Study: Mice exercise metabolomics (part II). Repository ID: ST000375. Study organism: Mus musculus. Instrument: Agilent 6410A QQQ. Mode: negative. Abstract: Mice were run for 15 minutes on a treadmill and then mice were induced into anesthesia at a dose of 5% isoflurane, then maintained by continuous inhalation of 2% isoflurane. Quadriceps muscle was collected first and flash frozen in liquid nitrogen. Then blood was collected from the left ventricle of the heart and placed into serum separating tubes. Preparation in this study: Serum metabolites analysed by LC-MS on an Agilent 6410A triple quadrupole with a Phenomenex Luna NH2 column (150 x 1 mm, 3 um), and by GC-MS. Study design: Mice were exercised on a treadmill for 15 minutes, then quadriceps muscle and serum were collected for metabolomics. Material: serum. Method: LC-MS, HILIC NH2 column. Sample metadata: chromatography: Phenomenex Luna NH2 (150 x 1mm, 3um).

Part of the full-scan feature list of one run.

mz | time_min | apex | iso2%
297.823 | 14.32 | 1.5e3 | -
261.057 | 14.32 | 1.4e3 | -
159.847 | 14.32 | 1.4e3 | -
345.090 | 14.32 | 1.4e3 | -
214.929 | 14.39 | 1.4e3 | -
461.278 | 14.42 | 1.0e3 | -
261.059 | 14.47 | 2.0e3 | -
136.940 | 14.47 | 1.4e3 | -
170.834 | 14.47 | 1.4e3 | -
1040.038 | 14.47 | 9.5e2 | -
283.268 | 14.49 | 2.5e3 | -
967.003 | 14.49 | 2.3e3 | -
806.990 | 14.49 | 1.0e3 | -
637.356 | 14.49 | 8.6e2 | -
505.278 | 14.49 | 7.7e2 | -
341.035 | 14.49 | 7.6e2 | -
289.910 | 14.51 | 1.3e3 | -
195.037 | 14.51 | 1.2e3 | -
256.239 | 14.51 | 1.2e3 | -
488.286 | 14.51 | 1.2e3 | -
168.839 | 14.51 | 8.8e2 | -
255.824 | 14.52 | 1.8e3 | -
339.037 | 14.52 | 1.7e3 | -
268.903 | 14.52 | 1.4e3 | -
214.919 | 14.52 | 1.4e3 | -
330.923 | 14.52 | 1.2e3 | -
365.890 | 14.52 | 8.1e2 | -
263.058 | 14.52 | 7.8e2 | -
513.297 | 14.52 | 7.7e2 | -
195.034 | 14.54 | 1.3e3 | -
285.100 | 14.54 | 1.2e3 | -
331.105 | 14.54 | 9.1e2 | -
157.124 | 14.56 | 1.7e3 | -
196.907 | 14.56 | 1.6e3 | -
176.046 | 14.56 | 1.4e3 | -
274.880 | 14.56 | 7.9e2 | -
143.110 | 14.57 | 1.6e3 | -
327.018 | 14.57 | 1.3e3 | -
250.984 | 14.57 | 1.3e3 | -
199.171 | 14.57 | 9.3e2 | -
134.867 | 14.59 | 1.3e3 | -
662.103 | 14.59 | 9.4e2 | -
174.063 | 14.59 | 8.1e2 | -
214.916 | 14.62 | 1.8e3 | -
257.822 | 14.62 | 1.7e3 | -
164.839 | 14.62 | 1.2e3 | -
489.280 | 14.64 | 1.4e3 | 31
172.835 | 14.64 | 1.3e3 | -
211.934 | 14.64 | 1.2e3 | -
168.839 | 14.64 | 9.1e2 | -
227.204 | 14.64 | 7.7e2 | -
136.939 | 14.66 | 1.9e3 | -
274.055 | 14.66 | 1.5e3 | -
170.836 | 14.66 | 1.3e3 | -
958.974 | 14.66 | 1.2e3 | -
272.890 | 14.66 | 1.0e3 | -
637.347 | 14.66 | 7.7e2 | -
209.937 | 14.67 | 2.5e3 | -
132.871 | 14.67 | 1.3e3 | -
290.910 | 14.67 | 1.0e3 | -
209.068 | 14.67 | 9.0e2 | -
193.060 | 14.67 | 8.6e2 | -
330.928 | 14.69 | 1.4e3 | -
326.028 | 14.69 | 1.2e3 | -
248.048 | 14.69 | 1.1e3 | -
176.049 | 14.71 | 1.4e3 | -
461.270 | 14.71 | 1.4e3 | -
997.022 | 14.71 | 1.4e3 | -
115.079 | 14.71 | 1.2e3 | -
257.930 | 14.71 | 1.1e3 | -
292.895 | 14.72 | 2.6e3 | -
489.284 | 14.72 | 1.8e3 | -
289.910 | 14.72 | 1.2e3 | -
208.074 | 14.72 | 8.2e2 | -
161.845 | 14.76 | 1.7e3 | -
219.847 | 14.76 | 1.1e3 | -
195.036 | 14.77 | 1.2e3 | -
470.257 | 14.77 | 7.7e2 | -
982.996 | 14.79 | 2.0e3 | -
255.827 | 14.79 | 1.6e3 | -
168.843 | 14.81 | 9.4e2 | -
208.078 | 14.81 | 8.8e2 | -
263.062 | 14.81 | 8.0e2 | -
214.921 | 14.82 | 1.6e3 | -
157.127 | 14.84 | 2.0e3 | -
212.934 | 14.84 | 1.0e3 | -
121.033 | 14.84 | 7.8e2 | -
268.909 | 14.86 | 1.6e3 | -
327.018 | 14.86 | 1.1e3 | -
199.176 | 14.86 | 8.0e2 | -
176.052 | 14.87 | 1.3e3 | -
433.298 | 14.89 | 1.6e3 | -
314.913 | 14.89 | 1.1e3 | -
248.047 | 14.89 | 1.1e3 | -
255.824 | 14.91 | 1.9e3 | -
171.140 | 14.91 | 1.3e3 | -
263.058 | 14.91 | 7.6e2 | -
339.040 | 14.92 | 1.6e3 | -
341.036 | 14.92 | 8.8e2 | -
193.057 | 14.92 | 8.6e2 | -
